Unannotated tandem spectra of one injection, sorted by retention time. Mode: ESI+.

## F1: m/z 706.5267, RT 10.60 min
strong (>30%): 706.525
medium (5-30%): 193.117 239.233 265.177 336.216 436.266 437.275 438.287 492.329 548.402 550.410 563.493 591.534 592.550 594.397 595.397 604.477 704.623
weak (<5%): 277.175 448.333 576.368 650.474

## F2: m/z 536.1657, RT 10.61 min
strong (>30%): 281.055 299.059
medium (5-30%): 217.152 221.100 227.041 229.078 282.051 282.279 283.287 284.037 299.203 300.063 301.060 302.076 341.012 344.977 359.026 368.256 404.255 415.062 416.032 533.450

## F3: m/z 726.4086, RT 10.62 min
strong (>30%): 724.394 726.407
weak (<5%): 603.533 626.522 666.534

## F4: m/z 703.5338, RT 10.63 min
strong (>30%): 177.090 265.178 337.234 425.320
medium (5-30%): 193.119 223.065 229.148 266.180 279.277 281.211 282.273 338.241 341.007 353.264 426.324 438.294 497.386 550.399 591.530 594.392 603.536 604.548

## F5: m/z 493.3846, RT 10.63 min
strong (>30%): 381.259
medium (5-30%): 182.192 216.158 225.214 244.184 269.143 274.002 285.218 311.246 315.123 317.286 320.789 326.254 328.271 333.180 372.366 381.302 382.265 390.314 441.989 491.313 491.444

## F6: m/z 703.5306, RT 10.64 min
strong (>30%): 177.089 193.121 265.178 337.233 425.325 603.536
medium (5-30%): 266.177 267.191 279.275 281.212 338.237 353.260 356.069 497.381 498.384 548.404 589.510 591.532 594.428 604.545 605.537 701.558

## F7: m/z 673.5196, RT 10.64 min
strong (>30%): 177.089 193.121 265.179 337.235
medium (5-30%): 178.091 266.177 281.206 338.239 341.299 353.256 355.243 497.378 498.392 575.498 576.506 671.487
weak (<5%): 194.122 230.110 253.264 415.246 586.320 670.493

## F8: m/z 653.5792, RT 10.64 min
strong (>30%): 264.123 433.309 651.462
medium (5-30%): 183.138 191.140 203.148 242.118 300.288 323.212 337.270 339.297 351.306 352.285 353.270 353.285 369.307 379.331 381.222 434.311 435.311 544.362 617.572

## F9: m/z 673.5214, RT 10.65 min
strong (>30%): 177.089 193.120 265.179 337.234
medium (5-30%): 178.092 266.181 281.201 338.240 353.264 425.322 497.383 498.387 575.495 576.504
weak (<5%): 177.126 194.123 239.236 314.276 371.276 426.328 670.534 671.525

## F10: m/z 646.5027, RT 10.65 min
strong (>30%): 177.089 377.323 378.321 497.382
medium (5-30%): 175.153 181.120 193.120 299.203 303.993 337.236 338.239 343.275 353.274 361.224 371.269 391.278 419.235 425.340 498.408 643.491 644.490 644.582

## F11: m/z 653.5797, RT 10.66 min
strong (>30%): 262.109 351.296 433.306 651.453
medium (5-30%): 237.228 241.141 246.113 257.228 264.117 282.137 297.246 333.292 339.290 341.285 352.297 353.275 366.319 368.254 369.310 379.339 434.318 651.561

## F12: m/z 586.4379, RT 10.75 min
strong (>30%): 474.312
medium (5-30%): 362.184 418.250 475.314 476.320 530.374 531.379
weak (<5%): 419.255 586.435

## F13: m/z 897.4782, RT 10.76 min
strong (>30%): 563.228 619.298 620.296 675.354 676.374
medium (5-30%): 292.233 309.137 415.175 416.174 417.249 441.468 453.228 461.357 564.237 565.253 621.289 630.422 711.267 767.338 814.535 824.406 880.488

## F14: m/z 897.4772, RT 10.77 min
strong (>30%): 563.228 564.227 619.289 620.294 675.355
medium (5-30%): 415.177 457.194 471.232 472.248 514.258 549.007 565.218 600.262 616.464 621.304 622.263 625.461 676.370 681.427 711.285 717.351 880.486

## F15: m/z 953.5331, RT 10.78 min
strong (>30%): 563.224 564.235 619.292
medium (5-30%): 233.109 239.092 388.175 415.174 513.253 527.295 528.310 565.226 569.331 620.305 622.306 632.439 675.312 675.364 681.182 711.254 731.414 732.357 732.418

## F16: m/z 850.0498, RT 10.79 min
strong (>30%): 808.001 809.004
medium (5-30%): 215.141 295.099 296.204 331.243 355.067 357.075 362.166 373.078 430.348 447.109 590.371 590.407 660.559 735.594 787.973 808.444 829.599 846.458 846.608

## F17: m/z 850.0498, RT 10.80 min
strong (>30%): 807.996 847.619
medium (5-30%): 263.096 299.062 301.055 333.247 355.070 357.080 359.019 367.157 429.101 430.099 445.126 488.046 507.186 546.304 648.431 675.997 676.418 718.559 790.558 808.996

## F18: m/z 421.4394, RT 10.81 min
strong (>30%): 340.360
medium (5-30%): 200.200 212.188 341.362 345.201
weak (<5%): 223.113 393.367

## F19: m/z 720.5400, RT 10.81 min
strong (>30%): 280.154 564.426 608.411 720.535
medium (5-30%): 205.188 264.234 278.133 346.235 353.250 393.287 408.396 436.268 439.352 453.204 514.376 548.400 549.410 566.399 603.546 604.534 609.412 610.407

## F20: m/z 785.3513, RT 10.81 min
strong (>30%): 184.074 563.221
medium (5-30%): 263.105 263.197 309.277 311.111 311.282 342.666 349.142 491.363 521.350 554.985 597.491 613.476 618.553 619.281 620.293 623.663 695.442 781.569 782.570 783.586

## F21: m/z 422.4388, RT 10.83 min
strong (>30%): 340.360 341.361 422.434
medium (5-30%): 228.231
weak (<5%): 243.207 339.263 342.358 382.380 404.288 408.278 420.355

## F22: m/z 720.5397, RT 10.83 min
strong (>30%): 564.428 608.406 720.540
medium (5-30%): 232.088 248.204 251.231 319.162 322.171 327.289 393.295 425.375 452.299 453.308 498.324 548.395 551.337 565.416 603.536 604.545 607.372 609.412 691.480

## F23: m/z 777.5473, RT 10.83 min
strong (>30%): 285.101 597.490 775.522 777.549
medium (5-30%): 173.092 175.080 267.088 309.104 355.075 358.063 375.316 421.331 519.358 546.338 575.506 598.497 663.432 717.516 722.594 728.056 774.587 774.651

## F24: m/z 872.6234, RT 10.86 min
strong (>30%): 872.623
medium (5-30%): 323.118 362.155 363.160 380.163 381.181 434.218 870.612
weak (<5%): 220.174 260.104 273.170 288.163 307.123 316.158 317.160 319.177 324.122 363.302 479.323 702.480 842.401 870.442

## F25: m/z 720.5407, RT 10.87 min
strong (>30%): 608.418 720.541
medium (5-30%): 390.269 436.272 452.297 496.292 497.293 548.392 549.403 566.400 603.535 609.415 717.458
weak (<5%): 173.126 234.154 278.134 454.305 564.419 610.429 660.512 678.517 718.470

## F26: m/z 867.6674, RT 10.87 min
strong (>30%): 362.160 380.174
medium (5-30%): 238.075 272.163 290.174 292.185 307.184 316.150 334.165 342.133 344.148 363.161 365.194 381.173 398.187 436.237 659.536 772.994 863.543 865.602 865.653 867.669

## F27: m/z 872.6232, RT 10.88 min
strong (>30%): 872.623
medium (5-30%): 379.174 812.602 870.602
weak (<5%): 210.159 262.139 272.164 274.038 326.143 362.152 374.149 380.166 612.412 617.380 700.480 743.501 760.504 777.609 810.561 813.600 869.667 870.822

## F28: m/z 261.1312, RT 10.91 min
strong (>30%): 261.131
medium (5-30%): 185.096 191.075 222.160

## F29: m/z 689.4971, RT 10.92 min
strong (>30%): 577.372 689.498
medium (5-30%): 189.167 223.059 240.057 241.065 253.114 377.316 395.323 405.260 465.251 575.508 576.507 577.513 578.364 579.374 687.535
weak (<5%): 239.052 298.110 379.302 578.403 658.460

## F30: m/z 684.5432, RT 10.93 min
strong (>30%): 239.055
medium (5-30%): 177.052 193.048 201.164 221.042 221.195 229.158 237.122 241.063 257.065 261.182 283.270 285.145 359.030 373.233 401.240 411.355 480.389 495.396 553.341 621.500 682.609

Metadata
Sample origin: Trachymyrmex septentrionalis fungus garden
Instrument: maXis
This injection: material: fungus garden; method: C18 reversed phase, ESI, maXis Q-TOF; extract: dichloromethane/methanol
Data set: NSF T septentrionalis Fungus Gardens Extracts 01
